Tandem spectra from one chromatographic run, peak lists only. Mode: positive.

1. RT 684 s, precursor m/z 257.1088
187.057	100
255.181	94
136.164	89
157.996	89
160.938	87
145.930	79
255.121	70
138.955	68

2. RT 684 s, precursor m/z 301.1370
283.174	100
241.928	62
299.106	56
299.179	47
272.261	46
94.960	44
245.107	44
259.112	41
264.265	41
211.123	40
226.742	40
197.822	38
299.221	37

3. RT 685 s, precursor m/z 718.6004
184.074	100
716.428	16
715.528	13
714.522	11
129.988	11
369.358	11
716.558	10
395.289	9
441.353	9
362.933	9
566.890	9
652.555	9
156.987	9
339.283	9
620.500	8
716.521	8
716.706	8
650.433	8
133.087	8
556.311	8
155.180	8
376.323	8
377.087	8
651.535	8
185.130	8
210.126	8
226.953	8
715.944	8
185.075	8
203.180	8
593.392	8
313.280	7
211.203	7
305.259	7
383.052	7
347.181	7

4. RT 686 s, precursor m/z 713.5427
711.432	100
184.068	53
643.527	53
269.216	27
441.299	25
711.515	23
606.070	23
591.336	22
643.374	21
648.070	21
667.371	21
506.102	21
213.113	20
271.077	20
291.286	20
708.548	20
259.118	20
347.763	20
710.487	20
470.926	19
540.249	19
574.538	19
711.201	19
316.108	19
373.226	19
289.283	19
226.952	18
285.257	18
469.361	18
710.654	18
266.150	17
493.975	17
665.440	17
667.443	17
709.571	17
424.917	17

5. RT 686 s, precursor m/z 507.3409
505.337	100
469.368	90
469.325	85
505.387	77
505.261	74
504.291	72
438.239	70
437.237	68
276.148	56
308.154	55
210.118	54
143.029	52
143.067	48
474.252	47
470.362	46
470.327	41
415.310	40
308.224	39
353.231	39
486.891	39
361.108	38
427.270	38
505.149	38
238.806	38
165.091	37
237.112	37
347.304	37
439.220	37
464.447	37
383.200	35
110.035	34
338.272	34
361.187	34
459.304	34
504.332	34
443.031	33

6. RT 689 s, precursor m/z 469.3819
265.964	100
321.126	68
455.263	66
402.154	63
371.035	62
247.821	59
129.986	57
467.370	57
172.109	56
369.152	55
405.120	55
299.121	52
351.913	51
467.295	51
226.950	49
466.383	49
169.051	48
432.736	48
189.016	47
200.949	47
347.887	47
303.098	46
284.173	45
467.333	43
337.136	40
332.019	39
466.327	39
283.174	38
467.257	38

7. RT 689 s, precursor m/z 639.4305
569.314	100
367.377	94
572.537	71
275.035	65
602.519	58
287.149	55
266.283	52
557.274	51
366.375	50
439.997	50
139.076	50
362.380	49
241.177	48
325.135	48
107.084	46
137.124	46
307.219	46
283.260	45
200.101	44
208.090	44
257.118	44
364.097	44
129.069	43
251.253	43
602.661	43
158.975	42
205.201	42
215.163	42
263.076	42
315.186	42
637.379	42
110.012	41
159.978	41
364.929	41
527.435	39
551.330	39

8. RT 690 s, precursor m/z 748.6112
184.073	100
311.258	27
339.287	19
133.085	13
340.301	13
616.502	12
615.495	12
746.600	11
683.445	10
746.169	10
745.585	10
481.289	9
313.279	8
109.889	8
377.238	8
618.920	8
745.422	8
361.282	8
745.794	8
476.400	8
341.301	8
583.298	8
253.145	7
646.072	7
269.203	7
313.155	7
364.861	7
226.952	7
312.263	7
679.536	7
658.531	7
105.070	7
271.067	7
275.038	7
135.003	7
279.264	7

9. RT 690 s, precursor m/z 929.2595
355.071	100
356.067	71
357.071	52
371.102	52
925.271	39
373.097	32
445.122	26
503.102	26
446.114	25
859.532	24
149.044	23
430.088	23
226.953	22
504.103	22
372.100	21
625.514	20
756.544	19
926.262	19
758.084	18
147.067	18
474.942	18
519.369	18
223.066	18
268.000	18
287.017	18
341.011	18
373.161	18
444.179	18
281.048	17
580.169	17
221.089	17
374.109	17
377.246	17
660.334	17
551.498	17
697.529	17

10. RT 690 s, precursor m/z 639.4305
366.372	100
569.320	59
173.083	56
570.320	50
637.401	41
135.135	39
623.581	33
158.971	33
637.468	32
550.545	32
635.395	32
326.212	31
601.557	31
573.408	30
275.025	29
538.946	29
573.346	28
604.870	28
351.174	27
373.307	27
604.523	27
313.274	26
479.392	26
636.638	25
362.830	24
244.136	24
635.170	24
334.314	23
491.657	23
282.274	23
375.193	23
261.857	22
537.110	22
567.312	22
129.071	22
254.245	22

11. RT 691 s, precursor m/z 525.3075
141.056	100
523.275	61
392.932	47
403.156	47
167.072	47
485.369	45
523.602	45
522.595	42
427.377	42
523.389	42
523.320	39
138.062	38
437.233	38
187.065	37
523.243	37
522.347	36
270.324	36
523.461	36
388.084	34
389.186	34
262.250	33
438.229	32
486.369	32
507.531	32
521.807	32
331.168	31
371.361	31
142.055	31
188.101	31
283.261	31
469.934	31
481.254	31
455.241	29
469.197	29
483.329	29

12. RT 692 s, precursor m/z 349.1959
347.174	100
151.101	59
347.135	58
324.006	51
223.950	49
196.058	48
212.254	41
313.281	39
229.100	35
309.199	33
330.209	33
279.161	33
324.042	32

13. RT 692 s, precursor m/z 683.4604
615.492	100
681.395	50
613.329	42
347.223	36
616.497	35
681.450	35
307.202	31
601.630	29
529.277	26
222.986	25
340.295	25
496.277	25
163.078	23
422.901	23
354.343	22
299.196	22
305.158	22
369.213	22
486.944	21
676.717	21
348.235	21
662.441	21
312.285	20
343.234	20
554.867	20
658.500	20
339.283	20
381.333	19
485.369	19
300.229	19
311.268	19
341.206	19
347.181	18
617.517	18
651.448	18
257.133	18

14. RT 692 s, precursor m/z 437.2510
228.215	100
339.202	94
388.684	91
434.212	91
258.254	88
184.895	86
251.054	85
435.196	83
305.165	79
309.185	77
367.293	77
278.955	76
435.398	74
155.143	73
227.198	68
371.158	68
365.256	67
409.935	67
434.372	67
435.228	67
377.300	65
132.013	64
435.737	64
340.284	58
353.119	55

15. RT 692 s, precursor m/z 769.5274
146.980	100
339.290	92
184.075	73
766.575	55
431.217	47
313.271	47
120.969	39
459.251	38
340.285	35
634.878	34
587.501	31
711.501	29
565.502	28
460.251	27
149.144	26
767.526	26
309.178	25
311.256	25
147.987	23
383.738	22
749.487	22
237.247	22
333.249	22
196.091	21
362.296	21
701.373	21
759.624	21
150.137	21
276.726	21
721.673	21
751.498	21
185.080	20
429.299	20
463.380	20
157.117	20
713.471	20

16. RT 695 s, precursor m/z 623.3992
621.420	100
620.420	81
158.960	79
435.218	72
444.259	61
620.906	61
137.857	60
255.239	56
358.184	56
422.885	55
207.095	53
432.161	52
605.594	52
485.921	50
227.204	49
465.365	48
433.651	47
497.240	47
561.565	47
621.303	47
277.031	46
301.009	46
530.720	46
616.443	46
619.448	46
287.125	45
311.302	45
578.469	45
362.910	43
553.395	43
490.951	40
621.363	40
337.270	39
619.608	39

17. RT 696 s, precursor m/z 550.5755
266.286	100
267.289	92
532.537	46
314.250	38
313.177	37
482.256	35
427.238	28
481.270	28
156.067	27
123.103	25
457.345	22
548.369	22
528.793	21
471.186	21
284.298	20
227.249	20
209.039	19
488.263	19
133.087	19
291.232	19
425.233	19
184.076	19
347.342	19
465.246	19
503.256	19
548.993	19
538.453	18
177.109	18
286.997	18
268.298	18
525.139	18
317.203	17
227.195	16
422.158	16

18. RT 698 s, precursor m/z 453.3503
187.035	100
450.255	14
386.108	14
209.041	14
451.049	14
223.748	13
301.718	13
274.267	12
413.317	12
147.098	12
169.204	11
174.136	11
287.065	11
390.366	11
267.141	11
321.237	11
420.260	11
289.098	10
345.128	10
347.223	10
353.292	10
188.040	9
294.283	9
329.050	9
188.945	9
450.369	9
279.035	9
392.972	9
437.439	9
450.323	9
127.863	8
240.109	8
413.270	8
451.217	8
382.684	8
383.350	8

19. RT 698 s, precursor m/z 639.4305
367.378	100
366.375	89
158.978	54
569.317	47
515.305	42
570.310	38
202.096	38
452.343	37
259.113	36
385.194	34
469.345	34
236.253	33
173.087	31
287.149	31
566.338	31
455.200	30
493.376	30
208.130	29
283.269	29
436.861	29
534.435	29
573.395	28
605.385	28
574.420	28
637.354	28
637.524	28
637.907	28
418.378	27
617.635	27
367.938	26
546.818	26
572.544	26
570.184	25
580.439	25
181.018	25
595.485	25

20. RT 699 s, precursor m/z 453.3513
187.037	100
188.038	9
393.209	6
432.099	4
413.267	4

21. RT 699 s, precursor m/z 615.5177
613.339	100
337.273	27
355.067	20
547.307	18
412.332	16
275.039	16
415.071	16
347.167	15
285.012	14
230.068	14
284.046	14
269.014	14
418.987	14
613.636	13
554.441	13
550.191	13
610.570	13
231.050	13
507.294	12
313.278	12
357.073	12
563.406	12
184.071	12
422.178	12
443.274	12
341.353	12
274.982	11
340.358	11
359.308	11
508.658	11
613.491	11
282.057	11
515.275	11
534.890	11
545.320	11
568.578	11

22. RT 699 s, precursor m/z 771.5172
339.287	100
311.259	78
769.501	62
184.073	52
120.968	47
312.261	37
566.522	35
587.492	35
431.210	32
566.890	31
340.298	31
341.239	29
731.606	29
769.616	28
419.350	25
545.813	25
457.221	24
432.219	23
701.401	23
178.999	22
562.367	22
666.607	22
390.275	21
471.368	21
649.921	21
385.225	20
510.350	20
308.134	20
155.121	19
185.074	19
327.280	19
361.283	19
429.325	19
550.756	19
616.527	19
769.990	19

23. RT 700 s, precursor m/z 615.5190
613.336	100
547.300	25
613.552	24
612.189	23
356.070	16
555.317	14
411.316	13
549.319	13
613.182	13
239.130	11
418.336	11
121.102	11
605.267	11
224.099	11
434.298	11
577.370	11
131.070	11
208.032	11
210.026	11
283.261	10
287.009	10
601.475	10
301.047	10
411.350	10
337.260	10
359.258	10
469.356	10
606.771	10
610.029	10
240.092	9
554.863	9
612.508	9
269.990	9
315.278	9
415.262	9
482.927	9

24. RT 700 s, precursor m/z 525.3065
522.303	100
523.264	100
522.589	61
455.310	53
439.217	48
168.075	46
298.337	44
490.859	44
523.292	44
307.157	44
401.126	44
440.397	43
123.941	40
478.392	40
372.140	39
335.264	39
522.216	39
153.167	37
445.378	37
125.062	36
342.369	36
229.757	35
141.056	33
459.193	33
484.340	33
523.476	33
154.166	32
333.119	32
521.317	32
272.149	30
454.936	30
455.343	30
469.368	30
282.275	30
446.354	30
458.933	30

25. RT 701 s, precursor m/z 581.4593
579.346	100
541.426	46
579.302	39
261.163	33
306.139	33
546.473	33
381.260	32
275.034	32
271.162	31
308.290	31
270.249	30
270.890	30
515.288	30
155.037	29
346.730	29
372.228	28
391.100	28
169.103	28
170.093	28
215.093	27
248.100	27
314.290	27
370.694	27
158.976	25
341.228	25
316.271	25
401.269	25
131.079	24
268.300	24
491.860	24
579.097	24
227.198	23
279.208	23
403.120	23
578.355	23
430.860	22

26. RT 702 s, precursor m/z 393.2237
255.990	100
391.344	97
169.147	94
260.138	76
226.946	74
309.091	70
390.223	67
204.877	66
308.088	64
333.180	63
375.309	63
391.278	60
289.165	59
351.174	59
158.960	53
280.146	53
391.197	53
269.092	50
391.161	43

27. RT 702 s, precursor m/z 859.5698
792.485	100
265.963	85
625.516	74
146.982	70
796.565	69
294.943	57
616.497	52
791.482	51
615.500	49
129.987	47
441.300	47
790.440	47
799.521	47
158.960	45
461.186	45
297.091	44
680.885	44
234.205	43
793.489	43
817.629	43
163.154	42
675.532	42
456.027	41
855.721	41
559.432	40
792.572	40
197.973	39
809.562	39
856.467	39
479.213	38
383.259	37
442.290	37
574.262	37
789.483	37
267.779	37
450.280	37

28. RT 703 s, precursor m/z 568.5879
226.952	100
550.557	64
458.937	48
550.634	38
248.896	37
285.297	37
484.900	37
544.243	37
427.233	36
284.293	35
306.101	35
232.980	35
532.504	33
302.243	33
495.250	33
498.415	33
549.491	33
513.293	32
459.952	31
501.405	31
528.426	31
468.361	31
139.072	30
362.924	30
438.187	30
484.230	30
292.228	29
362.990	29
380.293	29
452.380	29
467.348	29
565.440	29
566.481	29
499.385	29
353.706	28

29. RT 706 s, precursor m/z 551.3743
481.261	100
305.155	91
549.137	84
477.301	80
280.196	79
549.323	75
361.131	73
214.122	72
259.119	71
468.183	71
298.165	68
279.038	67
328.224	67
401.221	67
467.159	65
502.542	65
264.181	63
298.340	63
475.441	63
548.403	63
482.264	61
287.143	60
425.204	60
489.749	60
195.062	59
366.200	56
412.946	56
243.161	55
267.284	55
296.193	55
397.302	55
475.404	55
284.985	53
549.449	53
410.713	52
548.468	52

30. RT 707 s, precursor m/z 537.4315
535.329	100
535.275	58
226.948	44
534.509	36
534.831	36
535.474	33
262.218	33
254.823	31
335.217	29
173.131	29
265.960	29
214.076	27
418.967	27
284.093	26
491.417	26
534.336	26
250.255	25
499.786	25
275.042	25
380.267	24
453.207	24
349.276	24
489.318	24
535.211	24
277.036	23
391.148	23
468.909	23
469.928	23
471.783	23
126.029	22
309.812	22
342.001	22
373.269	22
472.267	22
457.775	22
469.361	22

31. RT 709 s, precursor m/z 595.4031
576.562	100
264.271	63
525.286	55
593.195	41
477.382	35
303.261	34
526.287	33
298.196	32
217.102	32
375.198	32
551.331	31
245.054	30
207.101	29
254.255	29
459.211	29
402.929	28
527.296	28
593.137	28
137.101	27
547.265	27
470.254	27
567.892	27
577.572	27
593.314	27
247.242	26
530.020	26
115.071	26
259.112	26
265.220	26
307.331	25
313.278	25
579.365	25
593.372	25
209.122	25
121.100	24
327.198	24

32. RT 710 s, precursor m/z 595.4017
525.285	100
513.236	40
309.165	37
253.133	35
112.057	33
238.248	32
577.570	31
400.326	31
519.629	30
445.401	30
592.934	30
302.240	29
576.641	29
327.198	28
437.222	28
522.913	28
593.289	28
551.597	27
593.331	27
526.221	27
526.305	27
173.079	26
175.114	26
533.479	26
593.409	26
593.481	26
165.122	25
253.871	25
296.252	25
393.911	25
548.290	25
351.880	24
236.951	24
324.799	24
354.894	24
406.010	24

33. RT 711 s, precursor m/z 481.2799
441.294	100
478.398	62
479.226	57
479.339	49
195.131	45
204.009	45
283.168	43
244.124	42
478.271	42
394.223	41
243.962	41
311.706	41
396.981	41
398.215	41
338.178	40
479.274	39
479.767	39
479.391	38
171.140	38
161.059	37
232.140	37
381.346	37
142.132	36
156.189	36
211.129	36
284.170	36
358.030	36
361.850	36
435.369	36
461.403	36
125.129	34
446.350	34
478.787	34
372.109	33
443.386	33
197.976	33

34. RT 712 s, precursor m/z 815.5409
265.264	100
184.072	89
813.325	36
811.586	30
812.622	30
339.283	26
266.266	25
813.613	25
146.982	20
636.526	17
613.553	16
107.088	15
265.113	15
417.031	15
635.525	15
158.963	15
641.511	14
753.163	14
794.691	14
575.474	14
165.869	13
675.528	13
226.956	13
359.255	13
631.615	13
811.957	13
137.099	12
457.247	12
308.309	12
729.971	12
441.020	12
541.300	12
681.181	12
759.526	12
187.144	12
275.038	12

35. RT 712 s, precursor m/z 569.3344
226.953	100
567.312	85
294.937	81
549.543	73
284.292	66
341.265	66
190.065	65
335.680	65
500.529	64
567.263	64
500.858	62
529.045	60
362.933	59
430.919	59
485.795	59
484.196	56
431.130	55
403.077	51
515.428	48
538.531	48
566.479	48
441.208	47
476.504	46
566.626	46
228.207	45
437.243	45
259.119	43
393.836	43
497.183	43
165.027	42
259.029	42
531.450	41
443.224	40
513.466	40
521.371	40
566.364	40

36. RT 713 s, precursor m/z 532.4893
529.313	100
530.322	59
287.074	45
169.059	43
453.825	41
530.441	36
367.667	35
170.051	34
530.711	34
226.961	33
512.415	33
529.807	33
530.371	33
254.137	33
305.145	33
494.091	33
420.153	32
463.244	32
130.984	31
158.972	31
165.086	31
228.204	31
262.214	31
275.745	31
419.044	31
347.104	31
456.069	31
450.246	30
517.671	30
283.255	29
306.153	29
363.157	28
463.779	28
479.235	28
528.413	28
215.116	27

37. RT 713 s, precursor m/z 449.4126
446.775	100
149.024	87
381.295	80
447.286	72
446.275	70
134.966	68
404.288	58
408.366	57
447.156	55
372.151	54
393.209	54
447.200	53
319.300	52
193.155	50
144.076	49
446.241	48
195.128	47
239.148	47
340.226	47
303.118	45
441.467	45
404.192	44
107.963	43
382.285	41
447.368	40
226.946	39
311.122	31

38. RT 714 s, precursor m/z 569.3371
226.949	100
158.962	58
362.927	44
566.343	40
221.139	39
275.751	36
127.117	34
313.285	34
483.404	33
401.022	32
523.385	31
322.976	30
503.252	29
567.325	29
142.037	28
483.264	28
292.306	28
519.755	28
567.417	27
327.910	26
399.275	26
430.907	26
555.463	26
195.059	25
500.528	25
567.288	25
273.052	25
467.182	25
526.375	25
567.562	24
294.934	24
341.173	23
228.950	23
401.373	23

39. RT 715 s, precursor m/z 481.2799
441.290	100
442.300	54
459.705	49
308.815	45
353.138	39
316.186	39
163.118	38
394.878	38
389.461	37
479.449	37
177.109	36
440.986	36
344.928	35
223.049	34
478.243	34
171.010	34
97.100	32
478.164	32
397.218	32
479.409	32
461.293	31
411.314	30
478.296	29
397.091	28
246.064	27
312.922	26
479.330	26
170.087	25
214.044	25
298.949	24
345.002	24
435.240	24
141.125	24
439.112	24
439.291	24
368.969	23

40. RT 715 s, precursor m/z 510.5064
236.236	100
492.476	100
264.267	62
493.479	42
474.467	21
254.247	20
507.323	20
237.241	20
508.326	13
224.238	12
494.480	12
475.470	9
265.273	9
463.467	9
469.327	8
507.801	8
282.274	8
441.297	8
467.355	7
508.190	6
283.281	6
137.124	6
270.242	6
280.982	6
175.788	5
145.097	5
97.890	5
257.095	5
234.056	5
98.910	5
170.188	5
255.247	5
445.354	5
130.081	5
191.051	5
194.792	5

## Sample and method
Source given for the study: Homo sapiens
Mass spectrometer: maXis
Preparation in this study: Samples extracted with ethyl acetate or methanol; analysed by LC-MS/MS on a maXis qTOF instrument.
Clinical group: cystic fibrosis
Extract: ethyl acetate
Dataset: Lung cysticFibrosis tandemMS
